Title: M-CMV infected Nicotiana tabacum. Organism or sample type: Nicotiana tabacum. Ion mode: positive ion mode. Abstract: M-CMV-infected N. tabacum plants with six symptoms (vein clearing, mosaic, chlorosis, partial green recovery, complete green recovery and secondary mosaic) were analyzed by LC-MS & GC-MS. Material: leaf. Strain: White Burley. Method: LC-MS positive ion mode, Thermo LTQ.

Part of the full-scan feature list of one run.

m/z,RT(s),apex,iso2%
576.6,177,1.4e4,-
166.1,178,4.9e4,-
251.2,178,4.2e4,-
183.0,178,3.7e4,-
290.1,178,2.6e4,-
399.3,178,2.4e4,-
286.3,178,2.3e4,-
359.3,178,2.1e4,-
536.1,178,2.0e4,-
473.1,178,1.9e4,-
507.4,178,1.9e4,-
364.2,178,2.0e4,-
477.1,178,1.8e4,-
375.3,179,3.3e4,-
758.5,179,2.4e4,-
376.3,179,2.3e4,-
513.2,179,1.7e4,-
318.3,179,1.7e4,-
431.4,179,3.9e4,-
317.1,179,2.5e4,-
276.2,179,2.3e4,-
289.5,179,1.7e4,-
588.0,179,1.7e4,-
504.8,179,1.6e4,-
496.5,179,1.5e4,-
275.4,179,4.6e4,-
523.7,179,4.2e4,-
592.1,179,1.9e4,-
850.9,179,1.6e4,-
611.6,179,1.4e4,-
521.9,180,5.3e4,-
732.1,180,5.3e4,-
486.1,180,5.1e4,-
509.4,180,4.3e4,-
787.1,180,3.7e4,-
522.9,180,3.4e4,-
729.9,180,3.3e4,-
482.4,180,3.2e4,-
510.7,180,2.9e4,-
231.1,180,2.8e4,-
274.4,180,2.7e4,-
600.3,180,2.3e4,-
521.2,180,2.3e4,-
503.7,180,2.3e4,-
238.3,180,1.8e4,-
374.6,180,1.8e4,-
632.3,180,1.6e4,-
735.5,180,1.4e4,-
504.1,180,3.2e4,-
578.5,180,2.7e4,-
576.1,180,2.6e4,-
558.0,180,2.6e4,-
294.4,180,2.6e4,-
351.3,180,2.4e4,-
630.3,180,2.3e4,-
574.1,180,1.9e4,-
572.2,180,1.9e4,-
635.9,180,1.6e4,-
462.7,180,1.6e4,-
347.9,180,1.5e4,-
540.4,180,1.5e4,-
807.7,180,1.5e4,-
588.9,180,1.4e4,-
493.9,180,1.4e4,-
404.2,181,4.3e4,-
346.2,181,3.7e4,-
629.8,181,3.6e4,-
409.3,181,6.4e4,-
216.1,181,3.3e4,-
188.1,181,3.0e4,-
434.2,181,2.9e4,-
469.2,181,2.4e4,-
465.4,181,2.2e4,-
386.4,181,2.0e4,-
584.7,181,1.7e4,-
558.6,181,1.6e4,-
463.8,181,1.6e4,-
794.9,181,1.4e4,-
215.0,181,4.0e4,-
403.5,181,3.2e4,-
220.1,181,2.7e4,-
413.5,181,2.0e4,-
441.0,181,1.9e4,-
554.1,181,1.7e4,-
314.1,181,1.5e4,-
428.6,181,1.4e4,-
414.1,182,7.2e4,-
415.2,182,5.6e4,-
519.2,182,5.0e4,-
392.0,182,4.4e4,-
429.4,182,1.9e4,-
142.1,182,4.5e4,-
483.0,182,2.4e4,-
525.4,182,2.3e4,-
569.0,182,1.9e4,-
559.4,182,1.9e4,-
500.1,182,1.9e4,-
327.0,182,1.7e4,-
536.6,182,1.5e4,-
553.2,182,1.4e4,-
